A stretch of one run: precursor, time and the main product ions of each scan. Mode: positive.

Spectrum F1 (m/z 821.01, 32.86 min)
<peaks>
mass_to_charge = 560.5756 RelativeIntensity = 18
mass_to_charge = 625.9507 RelativeIntensity = 100
mass_to_charge = 626.9177 RelativeIntensity = 8
mass_to_charge = 766.7238 RelativeIntensity = 5
mass_to_charge = 784.6837 RelativeIntensity = 16
mass_to_charge = 793.9526 RelativeIntensity = 9
mass_to_charge = 801.4443 RelativeIntensity = 8
mass_to_charge = 802.4532 RelativeIntensity = 25
mass_to_charge = 803.4916 RelativeIntensity = 21
mass_to_charge = 810.3137 RelativeIntensity = 10
</peaks>

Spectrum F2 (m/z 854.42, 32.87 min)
<peaks>
mass_to_charge = 291.2386 RelativeIntensity = 13
mass_to_charge = 335.1594 RelativeIntensity = 4
mass_to_charge = 397.1892 RelativeIntensity = 4
mass_to_charge = 793.3029 RelativeIntensity = 5
mass_to_charge = 836.7090 RelativeIntensity = 10
mass_to_charge = 837.3575 RelativeIntensity = 100
mass_to_charge = 838.3875 RelativeIntensity = 12
</peaks>

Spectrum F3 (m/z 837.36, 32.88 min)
<peaks>
mass_to_charge = 291.2609 RelativeIntensity = 100
mass_to_charge = 309.1488 RelativeIntensity = 37
mass_to_charge = 335.2058 RelativeIntensity = 35
mass_to_charge = 343.0461 RelativeIntensity = 23
mass_to_charge = 353.0640 RelativeIntensity = 29
mass_to_charge = 397.0047 RelativeIntensity = 24
mass_to_charge = 529.3344 RelativeIntensity = 23
mass_to_charge = 705.2546 RelativeIntensity = 28
mass_to_charge = 711.2401 RelativeIntensity = 32
mass_to_charge = 793.3134 RelativeIntensity = 40
</peaks>

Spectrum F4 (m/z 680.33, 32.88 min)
<peaks>
mass_to_charge = 322.1757 RelativeIntensity = 12
mass_to_charge = 435.3630 RelativeIntensity = 11
mass_to_charge = 548.3646 RelativeIntensity = 39
mass_to_charge = 549.3837 RelativeIntensity = 10
mass_to_charge = 566.3422 RelativeIntensity = 5
mass_to_charge = 661.4435 RelativeIntensity = 100
mass_to_charge = 662.4499 RelativeIntensity = 25
mass_to_charge = 663.3965 RelativeIntensity = 9
</peaks>

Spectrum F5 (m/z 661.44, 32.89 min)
<peaks>
mass_to_charge = 209.1710 RelativeIntensity = 12
mass_to_charge = 322.2316 RelativeIntensity = 26
mass_to_charge = 434.5197 RelativeIntensity = 9
mass_to_charge = 435.4462 RelativeIntensity = 48
mass_to_charge = 436.3474 RelativeIntensity = 13
mass_to_charge = 452.3774 RelativeIntensity = 8
mass_to_charge = 547.4547 RelativeIntensity = 19
mass_to_charge = 548.4146 RelativeIntensity = 100
mass_to_charge = 549.3749 RelativeIntensity = 24
mass_to_charge = 643.4304 RelativeIntensity = 10
</peaks>

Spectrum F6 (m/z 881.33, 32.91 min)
<peaks>
mass_to_charge = 291.2530 RelativeIntensity = 100
mass_to_charge = 309.1703 RelativeIntensity = 24
mass_to_charge = 335.1725 RelativeIntensity = 44
mass_to_charge = 353.2427 RelativeIntensity = 33
mass_to_charge = 397.1938 RelativeIntensity = 27
mass_to_charge = 485.0345 RelativeIntensity = 36
mass_to_charge = 529.1765 RelativeIntensity = 33
mass_to_charge = 755.2770 RelativeIntensity = 41
mass_to_charge = 793.2570 RelativeIntensity = 35
mass_to_charge = 837.3854 RelativeIntensity = 62
</peaks>

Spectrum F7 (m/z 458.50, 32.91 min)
<peaks>
mass_to_charge = 386.8748 RelativeIntensity = 88
mass_to_charge = 449.7033 RelativeIntensity = 100
mass_to_charge = 450.3258 RelativeIntensity = 22
</peaks>

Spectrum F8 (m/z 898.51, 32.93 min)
<peaks>
mass_to_charge = 291.2256 RelativeIntensity = 10
mass_to_charge = 335.0972 RelativeIntensity = 6
mass_to_charge = 441.0479 RelativeIntensity = 4
mass_to_charge = 485.2100 RelativeIntensity = 5
mass_to_charge = 529.1414 RelativeIntensity = 4
mass_to_charge = 881.3413 RelativeIntensity = 100
mass_to_charge = 882.3470 RelativeIntensity = 34
</peaks>

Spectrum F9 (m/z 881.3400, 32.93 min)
<peaks>
mass_to_charge = 291.2258 RelativeIntensity = 100
mass_to_charge = 309.1726 RelativeIntensity = 27
mass_to_charge = 353.2946 RelativeIntensity = 22
mass_to_charge = 441.4647 RelativeIntensity = 37
mass_to_charge = 572.7800 RelativeIntensity = 24
mass_to_charge = 645.1644 RelativeIntensity = 25
mass_to_charge = 661.2695 RelativeIntensity = 22
mass_to_charge = 777.5143 RelativeIntensity = 22
mass_to_charge = 793.3409 RelativeIntensity = 47
mass_to_charge = 837.3622 RelativeIntensity = 48
</peaks>

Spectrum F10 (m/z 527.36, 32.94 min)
<peaks>
mass_to_charge = 377.7521 RelativeIntensity = 6
mass_to_charge = 384.4527 RelativeIntensity = 7
mass_to_charge = 392.8047 RelativeIntensity = 22
mass_to_charge = 499.2684 RelativeIntensity = 6
mass_to_charge = 510.5119 RelativeIntensity = 13
mass_to_charge = 518.8315 RelativeIntensity = 100
</peaks>

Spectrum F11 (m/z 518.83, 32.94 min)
<peaks>
mass_to_charge = 177.0348 RelativeIntensity = 28
mass_to_charge = 199.1419 RelativeIntensity = 27
mass_to_charge = 221.1205 RelativeIntensity = 38
mass_to_charge = 243.0548 RelativeIntensity = 14
mass_to_charge = 341.2502 RelativeIntensity = 16
mass_to_charge = 384.1303 RelativeIntensity = 100
mass_to_charge = 385.0017 RelativeIntensity = 28
mass_to_charge = 392.7950 RelativeIntensity = 80
mass_to_charge = 496.8581 RelativeIntensity = 16
mass_to_charge = 503.3140 RelativeIntensity = 23
</peaks>

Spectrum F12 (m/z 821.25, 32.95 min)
<peaks>
mass_to_charge = 560.5194 RelativeIntensity = 21
mass_to_charge = 625.8964 RelativeIntensity = 100
mass_to_charge = 626.8638 RelativeIntensity = 13
mass_to_charge = 775.3225 RelativeIntensity = 5
mass_to_charge = 784.9763 RelativeIntensity = 9
mass_to_charge = 794.0245 RelativeIntensity = 14
mass_to_charge = 802.3078 RelativeIntensity = 24
mass_to_charge = 803.2557 RelativeIntensity = 34
mass_to_charge = 804.3757 RelativeIntensity = 6
mass_to_charge = 811.3242 RelativeIntensity = 9
</peaks>

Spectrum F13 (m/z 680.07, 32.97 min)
<peaks>
mass_to_charge = 322.2762 RelativeIntensity = 11
mass_to_charge = 435.2770 RelativeIntensity = 12
mass_to_charge = 548.3860 RelativeIntensity = 29
mass_to_charge = 549.4903 RelativeIntensity = 12
mass_to_charge = 566.3904 RelativeIntensity = 5
mass_to_charge = 661.4075 RelativeIntensity = 100
mass_to_charge = 662.4322 RelativeIntensity = 27
mass_to_charge = 663.3735 RelativeIntensity = 16
</peaks>

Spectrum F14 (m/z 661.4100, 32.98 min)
<peaks>
mass_to_charge = 322.2298 RelativeIntensity = 40
mass_to_charge = 435.3232 RelativeIntensity = 62
mass_to_charge = 436.4775 RelativeIntensity = 12
mass_to_charge = 452.3619 RelativeIntensity = 14
mass_to_charge = 454.3722 RelativeIntensity = 15
mass_to_charge = 530.4791 RelativeIntensity = 13
mass_to_charge = 547.5402 RelativeIntensity = 16
mass_to_charge = 548.4944 RelativeIntensity = 100
mass_to_charge = 549.4772 RelativeIntensity = 18
mass_to_charge = 643.3796 RelativeIntensity = 15
</peaks>

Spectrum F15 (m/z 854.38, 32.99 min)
<peaks>
mass_to_charge = 291.2870 RelativeIntensity = 11
mass_to_charge = 335.1028 RelativeIntensity = 5
mass_to_charge = 837.3888 RelativeIntensity = 100
mass_to_charge = 838.4268 RelativeIntensity = 13
</peaks>

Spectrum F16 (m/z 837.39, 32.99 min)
<peaks>
mass_to_charge = 265.0628 RelativeIntensity = 33
mass_to_charge = 279.1478 RelativeIntensity = 22
mass_to_charge = 291.2555 RelativeIntensity = 100
mass_to_charge = 299.1568 RelativeIntensity = 23
mass_to_charge = 309.1463 RelativeIntensity = 25
mass_to_charge = 335.1817 RelativeIntensity = 34
mass_to_charge = 353.2460 RelativeIntensity = 18
mass_to_charge = 711.1032 RelativeIntensity = 18
mass_to_charge = 749.3166 RelativeIntensity = 52
mass_to_charge = 793.3087 RelativeIntensity = 51
</peaks>

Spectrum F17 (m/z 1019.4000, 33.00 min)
<peaks>
mass_to_charge = 341.1227 RelativeIntensity = 100
mass_to_charge = 385.1732 RelativeIntensity = 100
mass_to_charge = 441.3138 RelativeIntensity = 28
mass_to_charge = 573.3862 RelativeIntensity = 37
mass_to_charge = 749.4828 RelativeIntensity = 22
mass_to_charge = 755.1417 RelativeIntensity = 24
mass_to_charge = 767.2700 RelativeIntensity = 50
mass_to_charge = 912.9941 RelativeIntensity = 34
mass_to_charge = 952.6971 RelativeIntensity = 22
mass_to_charge = 975.3399 RelativeIntensity = 68
</peaks>

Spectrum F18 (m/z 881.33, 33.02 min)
<peaks>
mass_to_charge = 265.0799 RelativeIntensity = 24
mass_to_charge = 291.2072 RelativeIntensity = 100
mass_to_charge = 309.1330 RelativeIntensity = 38
mass_to_charge = 335.1525 RelativeIntensity = 53
mass_to_charge = 353.1729 RelativeIntensity = 49
mass_to_charge = 397.3038 RelativeIntensity = 30
mass_to_charge = 441.2179 RelativeIntensity = 27
mass_to_charge = 529.2128 RelativeIntensity = 31
mass_to_charge = 557.0788 RelativeIntensity = 28
mass_to_charge = 837.4617 RelativeIntensity = 39
</peaks>

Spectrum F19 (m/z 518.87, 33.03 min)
<peaks>
mass_to_charge = 199.0970 RelativeIntensity = 16
mass_to_charge = 221.0681 RelativeIntensity = 20
mass_to_charge = 243.0639 RelativeIntensity = 15
mass_to_charge = 265.1294 RelativeIntensity = 12
mass_to_charge = 355.7196 RelativeIntensity = 10
mass_to_charge = 377.7700 RelativeIntensity = 11
mass_to_charge = 384.1936 RelativeIntensity = 100
mass_to_charge = 385.0842 RelativeIntensity = 13
mass_to_charge = 392.7086 RelativeIntensity = 76
mass_to_charge = 503.2381 RelativeIntensity = 10
</peaks>

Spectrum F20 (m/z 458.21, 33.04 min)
<peaks>
mass_to_charge = 234.9681 RelativeIntensity = 5
mass_to_charge = 237.1009 RelativeIntensity = 14
mass_to_charge = 386.7375 RelativeIntensity = 87
mass_to_charge = 439.1601 RelativeIntensity = 12
mass_to_charge = 440.2258 RelativeIntensity = 8
mass_to_charge = 441.1477 RelativeIntensity = 4
mass_to_charge = 449.6896 RelativeIntensity = 100
</peaks>

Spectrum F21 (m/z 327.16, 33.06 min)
<peaks>
mass_to_charge = 133.0117 RelativeIntensity = 100
mass_to_charge = 177.0897 RelativeIntensity = 44
mass_to_charge = 221.0735 RelativeIntensity = 21
mass_to_charge = 239.0745 RelativeIntensity = 23
mass_to_charge = 265.0292 RelativeIntensity = 5
mass_to_charge = 283.1932 RelativeIntensity = 17
mass_to_charge = 309.2053 RelativeIntensity = 10
</peaks>

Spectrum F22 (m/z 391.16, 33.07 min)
<peaks>
mass_to_charge = 112.9119 RelativeIntensity = 7
mass_to_charge = 148.9309 RelativeIntensity = 100
mass_to_charge = 166.9607 RelativeIntensity = 27
mass_to_charge = 278.9975 RelativeIntensity = 44
mass_to_charge = 371.9672 RelativeIntensity = 12
</peaks>

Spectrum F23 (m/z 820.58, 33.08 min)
<peaks>
mass_to_charge = 541.5283 RelativeIntensity = 19
mass_to_charge = 558.5858 RelativeIntensity = 10
mass_to_charge = 559.5155 RelativeIntensity = 43
mass_to_charge = 560.6522 RelativeIntensity = 16
mass_to_charge = 625.2269 RelativeIntensity = 9
mass_to_charge = 625.8949 RelativeIntensity = 100
mass_to_charge = 801.4230 RelativeIntensity = 45
mass_to_charge = 802.5350 RelativeIntensity = 24
mass_to_charge = 803.3752 RelativeIntensity = 18
mass_to_charge = 810.1360 RelativeIntensity = 6
</peaks>

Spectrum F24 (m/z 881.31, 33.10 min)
<peaks>
mass_to_charge = 291.2434 RelativeIntensity = 100
mass_to_charge = 309.3140 RelativeIntensity = 55
mass_to_charge = 335.2129 RelativeIntensity = 33
mass_to_charge = 353.0689 RelativeIntensity = 53
mass_to_charge = 485.1913 RelativeIntensity = 55
mass_to_charge = 513.1400 RelativeIntensity = 43
mass_to_charge = 557.1729 RelativeIntensity = 41
mass_to_charge = 573.4127 RelativeIntensity = 42
mass_to_charge = 793.1359 RelativeIntensity = 63
mass_to_charge = 837.2724 RelativeIntensity = 68
</peaks>

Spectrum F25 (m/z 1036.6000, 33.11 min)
<peaks>
mass_to_charge = 341.0268 RelativeIntensity = 5
mass_to_charge = 353.0971 RelativeIntensity = 5
mass_to_charge = 385.1670 RelativeIntensity = 10
mass_to_charge = 397.0936 RelativeIntensity = 4
mass_to_charge = 529.1206 RelativeIntensity = 5
mass_to_charge = 767.3195 RelativeIntensity = 6
mass_to_charge = 931.4731 RelativeIntensity = 5
mass_to_charge = 1018.8306 RelativeIntensity = 19
mass_to_charge = 1019.4808 RelativeIntensity = 100
mass_to_charge = 1020.4347 RelativeIntensity = 31
</peaks>

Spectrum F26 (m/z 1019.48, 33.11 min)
<peaks>
mass_to_charge = 309.0779 RelativeIntensity = 60
mass_to_charge = 341.2530 RelativeIntensity = 82
mass_to_charge = 385.2060 RelativeIntensity = 43
mass_to_charge = 485.1815 RelativeIntensity = 100
mass_to_charge = 529.2106 RelativeIntensity = 62
mass_to_charge = 679.0082 RelativeIntensity = 70
mass_to_charge = 767.3510 RelativeIntensity = 95
mass_to_charge = 834.1600 RelativeIntensity = 65
mass_to_charge = 952.3415 RelativeIntensity = 41
mass_to_charge = 975.3453 RelativeIntensity = 89
</peaks>

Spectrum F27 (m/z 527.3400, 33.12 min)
<peaks>
mass_to_charge = 377.6944 RelativeIntensity = 6
mass_to_charge = 384.4076 RelativeIntensity = 12
mass_to_charge = 392.8540 RelativeIntensity = 28
mass_to_charge = 499.2956 RelativeIntensity = 5
mass_to_charge = 510.4289 RelativeIntensity = 11
mass_to_charge = 518.8262 RelativeIntensity = 100
</peaks>

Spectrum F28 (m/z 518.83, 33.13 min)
<peaks>
mass_to_charge = 177.0420 RelativeIntensity = 8
mass_to_charge = 199.0698 RelativeIntensity = 11
mass_to_charge = 221.0514 RelativeIntensity = 22
mass_to_charge = 243.0533 RelativeIntensity = 7
mass_to_charge = 377.7507 RelativeIntensity = 7
mass_to_charge = 384.1645 RelativeIntensity = 100
mass_to_charge = 385.1065 RelativeIntensity = 12
mass_to_charge = 392.7201 RelativeIntensity = 73
mass_to_charge = 459.3854 RelativeIntensity = 7
mass_to_charge = 496.8095 RelativeIntensity = 7
</peaks>

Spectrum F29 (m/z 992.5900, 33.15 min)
<peaks>
mass_to_charge = 309.1812 RelativeIntensity = 5
mass_to_charge = 341.1777 RelativeIntensity = 5
mass_to_charge = 353.0568 RelativeIntensity = 4
mass_to_charge = 385.1770 RelativeIntensity = 11
mass_to_charge = 441.1419 RelativeIntensity = 5
mass_to_charge = 723.3268 RelativeIntensity = 6
mass_to_charge = 931.2300 RelativeIntensity = 5
mass_to_charge = 973.6916 RelativeIntensity = 5
mass_to_charge = 975.3665 RelativeIntensity = 100
mass_to_charge = 976.4442 RelativeIntensity = 15
</peaks>

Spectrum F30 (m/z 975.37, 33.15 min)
<peaks>
mass_to_charge = 309.1641 RelativeIntensity = 88
mass_to_charge = 341.3015 RelativeIntensity = 100
mass_to_charge = 384.9267 RelativeIntensity = 83
mass_to_charge = 485.1229 RelativeIntensity = 45
mass_to_charge = 516.9568 RelativeIntensity = 46
mass_to_charge = 529.1814 RelativeIntensity = 41
mass_to_charge = 547.2363 RelativeIntensity = 40
mass_to_charge = 723.2023 RelativeIntensity = 74
mass_to_charge = 761.7684 RelativeIntensity = 50
mass_to_charge = 887.5676 RelativeIntensity = 53
</peaks>

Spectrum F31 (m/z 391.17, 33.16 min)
<peaks>
mass_to_charge = 112.9954 RelativeIntensity = 7
mass_to_charge = 148.9346 RelativeIntensity = 100
mass_to_charge = 166.9912 RelativeIntensity = 24
mass_to_charge = 278.9947 RelativeIntensity = 45
mass_to_charge = 372.0287 RelativeIntensity = 15
</peaks>

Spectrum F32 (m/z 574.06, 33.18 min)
<peaks>
mass_to_charge = 313.3151 RelativeIntensity = 9
mass_to_charge = 331.1760 RelativeIntensity = 61
mass_to_charge = 539.2448 RelativeIntensity = 68
mass_to_charge = 556.2969 RelativeIntensity = 16
mass_to_charge = 556.9265 RelativeIntensity = 100
</peaks>

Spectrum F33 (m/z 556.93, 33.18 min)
<peaks>
mass_to_charge = 313.3832 RelativeIntensity = 59
mass_to_charge = 331.0753 RelativeIntensity = 100
mass_to_charge = 539.2712 RelativeIntensity = 47
</peaks>

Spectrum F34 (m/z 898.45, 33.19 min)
<peaks>
mass_to_charge = 291.2037 RelativeIntensity = 13
mass_to_charge = 309.1772 RelativeIntensity = 4
mass_to_charge = 335.2103 RelativeIntensity = 4
mass_to_charge = 353.1993 RelativeIntensity = 5
mass_to_charge = 837.4086 RelativeIntensity = 5
mass_to_charge = 881.3391 RelativeIntensity = 100
mass_to_charge = 882.4291 RelativeIntensity = 27
</peaks>

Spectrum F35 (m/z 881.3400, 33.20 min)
<peaks>
mass_to_charge = 291.1705 RelativeIntensity = 100
mass_to_charge = 309.1174 RelativeIntensity = 28
mass_to_charge = 335.0946 RelativeIntensity = 48
mass_to_charge = 353.0916 RelativeIntensity = 27
mass_to_charge = 397.1432 RelativeIntensity = 26
mass_to_charge = 423.1527 RelativeIntensity = 30
mass_to_charge = 557.2305 RelativeIntensity = 28
mass_to_charge = 705.2490 RelativeIntensity = 33
mass_to_charge = 793.4183 RelativeIntensity = 24
mass_to_charge = 837.4421 RelativeIntensity = 28
</peaks>

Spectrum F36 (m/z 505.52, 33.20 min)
<peaks>
mass_to_charge = 370.8826 RelativeIntensity = 10
mass_to_charge = 487.2458 RelativeIntensity = 39
mass_to_charge = 488.4297 RelativeIntensity = 15
mass_to_charge = 496.8823 RelativeIntensity = 100
</peaks>

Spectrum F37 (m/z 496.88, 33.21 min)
<peaks>
mass_to_charge = 177.0645 RelativeIntensity = 13
mass_to_charge = 199.1264 RelativeIntensity = 9
mass_to_charge = 221.2066 RelativeIntensity = 22
mass_to_charge = 243.0719 RelativeIntensity = 11
mass_to_charge = 265.0715 RelativeIntensity = 15
mass_to_charge = 362.3225 RelativeIntensity = 100
mass_to_charge = 370.6591 RelativeIntensity = 51
mass_to_charge = 385.2456 RelativeIntensity = 13
mass_to_charge = 453.2406 RelativeIntensity = 9
mass_to_charge = 459.1498 RelativeIntensity = 8
</peaks>

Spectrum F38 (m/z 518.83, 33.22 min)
<peaks>
mass_to_charge = 177.0047 RelativeIntensity = 11
mass_to_charge = 199.2105 RelativeIntensity = 16
mass_to_charge = 221.0869 RelativeIntensity = 25
mass_to_charge = 243.1050 RelativeIntensity = 19
mass_to_charge = 265.0669 RelativeIntensity = 10
mass_to_charge = 384.1620 RelativeIntensity = 100
mass_to_charge = 385.0472 RelativeIntensity = 15
mass_to_charge = 392.7793 RelativeIntensity = 41
mass_to_charge = 496.8333 RelativeIntensity = 8
mass_to_charge = 503.2310 RelativeIntensity = 16
</peaks>

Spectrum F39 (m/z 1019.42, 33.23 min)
<peaks>
mass_to_charge = 309.1340 RelativeIntensity = 46
mass_to_charge = 341.3431 RelativeIntensity = 67
mass_to_charge = 385.0683 RelativeIntensity = 54
mass_to_charge = 485.3736 RelativeIntensity = 52
mass_to_charge = 529.1921 RelativeIntensity = 100
mass_to_charge = 705.0443 RelativeIntensity = 81
mass_to_charge = 767.4529 RelativeIntensity = 50
mass_to_charge = 825.2809 RelativeIntensity = 76
mass_to_charge = 931.3194 RelativeIntensity = 54
mass_to_charge = 1006.6658 RelativeIntensity = 55
</peaks>

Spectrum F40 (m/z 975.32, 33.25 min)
<peaks>
mass_to_charge = 353.1955 RelativeIntensity = 68
mass_to_charge = 385.1606 RelativeIntensity = 93
mass_to_charge = 397.1243 RelativeIntensity = 74
mass_to_charge = 485.1425 RelativeIntensity = 61
mass_to_charge = 529.0844 RelativeIntensity = 73
mass_to_charge = 693.2931 RelativeIntensity = 45
mass_to_charge = 723.4539 RelativeIntensity = 100
mass_to_charge = 887.3433 RelativeIntensity = 62
mass_to_charge = 892.8885 RelativeIntensity = 63
mass_to_charge = 931.4861 RelativeIntensity = 73
</peaks>

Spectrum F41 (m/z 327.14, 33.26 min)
<peaks>
mass_to_charge = 132.9586 RelativeIntensity = 100
mass_to_charge = 176.9757 RelativeIntensity = 52
mass_to_charge = 221.0270 RelativeIntensity = 21
mass_to_charge = 239.1353 RelativeIntensity = 22
mass_to_charge = 265.1709 RelativeIntensity = 4
mass_to_charge = 283.1191 RelativeIntensity = 17
mass_to_charge = 309.1270 RelativeIntensity = 9
</peaks>

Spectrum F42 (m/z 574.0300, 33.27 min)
<peaks>
mass_to_charge = 313.2490 RelativeIntensity = 7
mass_to_charge = 331.1097 RelativeIntensity = 51
mass_to_charge = 539.2545 RelativeIntensity = 55
mass_to_charge = 556.8784 RelativeIntensity = 100
</peaks>

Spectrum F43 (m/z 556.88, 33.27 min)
<peaks>
mass_to_charge = 313.2257 RelativeIntensity = 68
mass_to_charge = 331.0880 RelativeIntensity = 100
mass_to_charge = 539.2566 RelativeIntensity = 59
</peaks>

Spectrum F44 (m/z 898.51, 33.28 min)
<peaks>
mass_to_charge = 291.1643 RelativeIntensity = 13
mass_to_charge = 309.1475 RelativeIntensity = 5
mass_to_charge = 335.2598 RelativeIntensity = 5
mass_to_charge = 353.2405 RelativeIntensity = 5
mass_to_charge = 837.2422 RelativeIntensity = 4
mass_to_charge = 880.7291 RelativeIntensity = 7
mass_to_charge = 881.3563 RelativeIntensity = 100
mass_to_charge = 882.3370 RelativeIntensity = 31
</peaks>

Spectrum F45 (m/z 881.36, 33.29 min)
<peaks>
mass_to_charge = 291.1867 RelativeIntensity = 100
mass_to_charge = 335.1257 RelativeIntensity = 41
mass_to_charge = 469.3568 RelativeIntensity = 36
mass_to_charge = 573.3277 RelativeIntensity = 47
mass_to_charge = 661.3770 RelativeIntensity = 34
mass_to_charge = 705.0655 RelativeIntensity = 37
mass_to_charge = 755.2023 RelativeIntensity = 34
mass_to_charge = 793.2467 RelativeIntensity = 43
mass_to_charge = 837.2278 RelativeIntensity = 76
mass_to_charge = 838.4723 RelativeIntensity = 34
</peaks>

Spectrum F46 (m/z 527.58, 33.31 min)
<peaks>
mass_to_charge = 377.8775 RelativeIntensity = 5
mass_to_charge = 384.1715 RelativeIntensity = 4
mass_to_charge = 392.9136 RelativeIntensity = 19
mass_to_charge = 499.2901 RelativeIntensity = 11
mass_to_charge = 510.4970 RelativeIntensity = 8
mass_to_charge = 518.8983 RelativeIntensity = 100
</peaks>

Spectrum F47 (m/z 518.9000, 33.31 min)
<peaks>
mass_to_charge = 177.1498 RelativeIntensity = 14
mass_to_charge = 199.0615 RelativeIntensity = 21
mass_to_charge = 221.1462 RelativeIntensity = 33
mass_to_charge = 333.6709 RelativeIntensity = 15
mass_to_charge = 355.6552 RelativeIntensity = 15
mass_to_charge = 377.6565 RelativeIntensity = 13
mass_to_charge = 384.1576 RelativeIntensity = 100
mass_to_charge = 384.8281 RelativeIntensity = 27
mass_to_charge = 392.6917 RelativeIntensity = 88
mass_to_charge = 503.3286 RelativeIntensity = 15
</peaks>

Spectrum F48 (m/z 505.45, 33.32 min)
<peaks>
mass_to_charge = 362.3414 RelativeIntensity = 6
mass_to_charge = 370.7951 RelativeIntensity = 14
mass_to_charge = 487.2091 RelativeIntensity = 16
mass_to_charge = 488.3783 RelativeIntensity = 15
mass_to_charge = 496.8344 RelativeIntensity = 100
</peaks>

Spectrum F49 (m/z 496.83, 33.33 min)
<peaks>
mass_to_charge = 177.0935 RelativeIntensity = 10
mass_to_charge = 199.1349 RelativeIntensity = 14
mass_to_charge = 221.1000 RelativeIntensity = 34
mass_to_charge = 243.0947 RelativeIntensity = 8
mass_to_charge = 264.9691 RelativeIntensity = 13
mass_to_charge = 340.8097 RelativeIntensity = 7
mass_to_charge = 353.1789 RelativeIntensity = 7
mass_to_charge = 362.1660 RelativeIntensity = 100
mass_to_charge = 385.1878 RelativeIntensity = 12
mass_to_charge = 459.1215 RelativeIntensity = 8
</peaks>

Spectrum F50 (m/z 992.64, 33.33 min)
<peaks>
mass_to_charge = 309.1604 RelativeIntensity = 4
mass_to_charge = 341.1050 RelativeIntensity = 6
mass_to_charge = 385.1404 RelativeIntensity = 7
mass_to_charge = 723.3725 RelativeIntensity = 7
mass_to_charge = 931.3299 RelativeIntensity = 5
mass_to_charge = 974.7209 RelativeIntensity = 11
mass_to_charge = 975.4330 RelativeIntensity = 100
mass_to_charge = 976.5193 RelativeIntensity = 13
</peaks>

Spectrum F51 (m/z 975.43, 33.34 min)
<peaks>
mass_to_charge = 341.3217 RelativeIntensity = 100
mass_to_charge = 385.2773 RelativeIntensity = 55
mass_to_charge = 397.0830 RelativeIntensity = 42
mass_to_charge = 441.2062 RelativeIntensity = 34
mass_to_charge = 529.3483 RelativeIntensity = 78
mass_to_charge = 723.2468 RelativeIntensity = 62
mass_to_charge = 755.3548 RelativeIntensity = 35
mass_to_charge = 887.5914 RelativeIntensity = 36
mass_to_charge = 931.1497 RelativeIntensity = 36
mass_to_charge = 965.5898 RelativeIntensity = 39
</peaks>

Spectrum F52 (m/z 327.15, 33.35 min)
<peaks>
mass_to_charge = 133.0510 RelativeIntensity = 100
mass_to_charge = 177.1086 RelativeIntensity = 39
mass_to_charge = 221.0949 RelativeIntensity = 22
mass_to_charge = 239.1230 RelativeIntensity = 21
mass_to_charge = 283.1158 RelativeIntensity = 19
mass_to_charge = 309.0675 RelativeIntensity = 9
</peaks>

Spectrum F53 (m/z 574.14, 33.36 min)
<peaks>
mass_to_charge = 313.2401 RelativeIntensity = 11
mass_to_charge = 331.1396 RelativeIntensity = 64
mass_to_charge = 538.3943 RelativeIntensity = 4
mass_to_charge = 539.2751 RelativeIntensity = 71
mass_to_charge = 556.2925 RelativeIntensity = 28
mass_to_charge = 556.9461 RelativeIntensity = 100
</peaks>

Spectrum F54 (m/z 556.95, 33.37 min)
<peaks>
mass_to_charge = 313.2238 RelativeIntensity = 100
mass_to_charge = 331.0938 RelativeIntensity = 94
mass_to_charge = 538.1614 RelativeIntensity = 5
mass_to_charge = 539.3464 RelativeIntensity = 56
</peaks>

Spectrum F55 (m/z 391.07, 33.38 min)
<peaks>
mass_to_charge = 113.0314 RelativeIntensity = 8
mass_to_charge = 148.9783 RelativeIntensity = 100
mass_to_charge = 166.9361 RelativeIntensity = 29
mass_to_charge = 195.0110 RelativeIntensity = 14
mass_to_charge = 195.9887 RelativeIntensity = 10
mass_to_charge = 279.0274 RelativeIntensity = 48
mass_to_charge = 344.0767 RelativeIntensity = 7
mass_to_charge = 347.9501 RelativeIntensity = 6
mass_to_charge = 372.0421 RelativeIntensity = 75
mass_to_charge = 373.0461 RelativeIntensity = 20
</peaks>

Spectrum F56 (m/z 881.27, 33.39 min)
<peaks>
mass_to_charge = 291.2455 RelativeIntensity = 100
mass_to_charge = 299.1989 RelativeIntensity = 31
mass_to_charge = 335.2132 RelativeIntensity = 26
mass_to_charge = 353.0835 RelativeIntensity = 29
mass_to_charge = 485.1337 RelativeIntensity = 24
mass_to_charge = 529.2469 RelativeIntensity = 19
mass_to_charge = 705.1900 RelativeIntensity = 38
mass_to_charge = 755.3029 RelativeIntensity = 53
mass_to_charge = 830.3425 RelativeIntensity = 29
mass_to_charge = 837.3304 RelativeIntensity = 46
</peaks>

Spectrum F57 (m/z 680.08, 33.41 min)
<peaks>
mass_to_charge = 322.1589 RelativeIntensity = 12
mass_to_charge = 435.3431 RelativeIntensity = 14
mass_to_charge = 548.4215 RelativeIntensity = 29
mass_to_charge = 549.4148 RelativeIntensity = 11
mass_to_charge = 618.9882 RelativeIntensity = 16
mass_to_charge = 626.9456 RelativeIntensity = 17
mass_to_charge = 660.4265 RelativeIntensity = 8
mass_to_charge = 661.4117 RelativeIntensity = 100
mass_to_charge = 662.4787 RelativeIntensity = 22
mass_to_charge = 663.4315 RelativeIntensity = 22
</peaks>

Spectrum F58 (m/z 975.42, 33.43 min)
<peaks>
mass_to_charge = 341.1895 RelativeIntensity = 38
mass_to_charge = 353.1882 RelativeIntensity = 44
mass_to_charge = 385.2458 RelativeIntensity = 100
mass_to_charge = 485.3243 RelativeIntensity = 31
mass_to_charge = 635.2734 RelativeIntensity = 29
mass_to_charge = 711.4182 RelativeIntensity = 37
mass_to_charge = 723.3409 RelativeIntensity = 59
mass_to_charge = 799.4278 RelativeIntensity = 31
mass_to_charge = 887.3300 RelativeIntensity = 75
mass_to_charge = 931.4627 RelativeIntensity = 49
</peaks>

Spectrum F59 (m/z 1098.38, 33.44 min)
<peaks>
mass_to_charge = 339.3780 RelativeIntensity = 36
mass_to_charge = 575.4781 RelativeIntensity = 100
mass_to_charge = 576.6022 RelativeIntensity = 35
mass_to_charge = 577.5414 RelativeIntensity = 55
mass_to_charge = 902.8489 RelativeIntensity = 34
mass_to_charge = 1063.3441 RelativeIntensity = 38
mass_to_charge = 1078.5660 RelativeIntensity = 82
mass_to_charge = 1079.6523 RelativeIntensity = 83
mass_to_charge = 1080.5415 RelativeIntensity = 57
mass_to_charge = 1081.3512 RelativeIntensity = 44
</peaks>

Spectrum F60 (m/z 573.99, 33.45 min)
<peaks>
mass_to_charge = 313.3051 RelativeIntensity = 13
mass_to_charge = 331.1639 RelativeIntensity = 69
mass_to_charge = 539.2012 RelativeIntensity = 69
mass_to_charge = 556.2680 RelativeIntensity = 19
mass_to_charge = 556.9189 RelativeIntensity = 100
</peaks>

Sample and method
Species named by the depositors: Uncultured marine microbial community
Acquired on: LTQ
Setting: water column depth 140 m
Material: marine particulate organic matter
Method: positive ionization, LTQ
Extract: intact polar lipids
Study: Intact Polar Lipids from Marine Particulate Org Surface
Repository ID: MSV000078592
